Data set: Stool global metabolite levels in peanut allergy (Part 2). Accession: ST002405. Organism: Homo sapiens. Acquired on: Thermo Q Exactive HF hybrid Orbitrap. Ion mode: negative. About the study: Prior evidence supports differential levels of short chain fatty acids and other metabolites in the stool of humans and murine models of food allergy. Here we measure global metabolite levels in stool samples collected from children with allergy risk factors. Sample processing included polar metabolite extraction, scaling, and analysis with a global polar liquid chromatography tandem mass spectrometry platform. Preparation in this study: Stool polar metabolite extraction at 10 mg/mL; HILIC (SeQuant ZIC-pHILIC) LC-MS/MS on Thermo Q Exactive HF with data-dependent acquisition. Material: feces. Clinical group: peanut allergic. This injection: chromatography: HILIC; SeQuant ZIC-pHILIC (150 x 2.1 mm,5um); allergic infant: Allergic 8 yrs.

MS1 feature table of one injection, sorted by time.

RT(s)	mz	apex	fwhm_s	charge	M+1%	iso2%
702	129.0185	4.6e4	8	-	-	-
702	327.0927	4.4e4	6	-	-	-
702	149.0601	3.7e4	14	-	-	-
702	458.1510	3.5e4	6	-	-	-
703	278.0876	1.7e5	15	-	-	-
703	217.0350	1.6e5	12	-	-	-
703	293.0989	1.5e5	12	-	-	-
703	147.0422	1.5e5	15	-	-	-
703	203.0556	1.2e5	14	-	-	-
703	188.9618	1.2e5	11	-	-	-
703	96.9763	1.1e5	15	-	-	-
703	225.0070	9.3e4	14	-	-	-
703	146.4648	8.7e4	9	-	-	-
703	145.6270	8.4e4	13	-	-	-
703	182.0451	7.2e4	16	-	-	-
703	124.0397	7.1e4	12	-	-	-
703	453.1012	6.3e4	13	-	-	-
703	241.0468	5.9e4	8	-	-	-
703	261.0614	5.2e4	18	-	-	-
703	265.0564	4.6e4	8	-	-	-
703	240.1180	4.2e4	11	-	-	-
703	269.0665	4.1e4	15	-	-	-
703	132.9662	3.8e4	8	-	-	-
703	317.1347	3.4e4	15	-	-	-
705	186.0251	1.7e5	15	-	-	-
705	222.9774	1.4e5	11	-	-	-
705	113.0234	8.8e4	27	-	-	-
705	89.0081	5.8e4	24	-	-	-
705	485.1510	5.3e4	6	-	-	-
705	248.0773	5.3e4	35	-	-	-
705	98.0236	5.3e4	15	-	-	-
705	425.1676	4.7e4	18	-	-	-
705	435.0899	4.6e4	11	-	-	-
705	92.0206	4.5e4	12	-	-	-
705	274.1044	3.9e4	21	-	-	-
705	107.8875	3.4e4	9	-	-	-
706	207.0504	1.8e5	24	1	8	-
706	110.9627	1.3e5	12	-	-	-
706	131.0065	1.2e5	12	-	-	-
706	202.0027	1.0e5	16	-	-	-
706	273.0617	8.9e4	22	-	-	-
706	355.0877	8.8e4	18	-	-	-
706	76.9688	6.8e4	22	-	-	-
706	488.1619	6.3e4	17	-	-	-
706	111.0061	6.1e4	8	-	-	-
706	135.0443	5.9e4	16	-	-	-
706	156.0296	5.7e4	6	-	-	-
706	337.0625	5.3e4	7	-	-	-
706	159.0765	4.0e4	12	-	-	-
706	164.0710	3.9e4	22	-	-	-
708	205.0712	1.6e5	15	-	-	-
708	193.0169	1.4e5	20	-	-	-
708	131.0074	1.1e5	19	-	-	-
708	110.9635	9.8e4	15	-	-	-
708	94.9632	6.9e4	22	-	-	-
708	91.0388	6.0e4	31	-	-	-
708	198.0404	5.8e4	13	-	-	-
708	131.0704	5.8e4	7	-	-	-
708	133.0382	5.3e4	6	-	-	-
708	171.0291	5.1e4	6	-	-	-
708	93.0001	4.6e4	15	-	-	-
708	408.1506	4.1e4	9	-	-	-
708	125.0235	4.0e4	9	-	-	-
708	121.7934	3.6e4	9	-	-	-
709	287.0771	1.6e5	29	-	-	-
709	229.0349	1.4e5	30	-	-	-
709	129.0549	7.3e4	15	-	-	-
709	274.0566	6.5e4	17	-	-	-
709	90.0267	6.4e4	57	-	-	-
709	343.0760	6.0e4	9	-	-	-
709	112.0393	5.9e4	10	-	-	-
709	171.0407	5.9e4	7	-	-	-
709	114.0184	5.1e4	10	-	-	-
709	208.0197	4.4e4	10	-	-	-
709	115.0024	4.3e4	16	-	-	-
709	149.0525	3.9e4	7	-	-	-
709	128.0708	3.8e4	15	-	-	-
711	101.0234	1.2e5	13	-	-	-
711	111.0190	8.0e4	8	-	-	-
711	114.0188	7.1e4	16	-	-	-
711	173.4964	5.0e4	11	-	-	-
711	174.5864	4.9e4	11	-	-	-
711	99.0442	4.3e4	7	-	-	-
711	286.0333	3.6e4	9	-	-	-
712	349.0883	1.0e5	10	-	-	-
712	175.0374	9.6e4	13	-	-	-
712	196.0220	8.7e4	11	-	-	-
712	516.1563	7.5e4	14	-	-	-
712	142.0503	7.4e4	18	-	-	-
712	96.9764	6.9e4	16	-	-	-
712	235.0456	6.6e4	23	-	-	-
712	103.9979	5.3e4	27	-	-	-
712	117.0183	4.7e4	7	-	-	-
712	361.0893	4.5e4	7	-	-	-
713	432.1740	6.6e4	23	-	-	-
713	185.0448	6.3e4	20	-	-	-
713	176.0710	6.3e4	88	-	-	-
713	89.0384	6.1e4	30	-	-	-
713	115.0027	5.8e4	19	-	-	-
713	75.0076	5.5e4	45	-	-	-
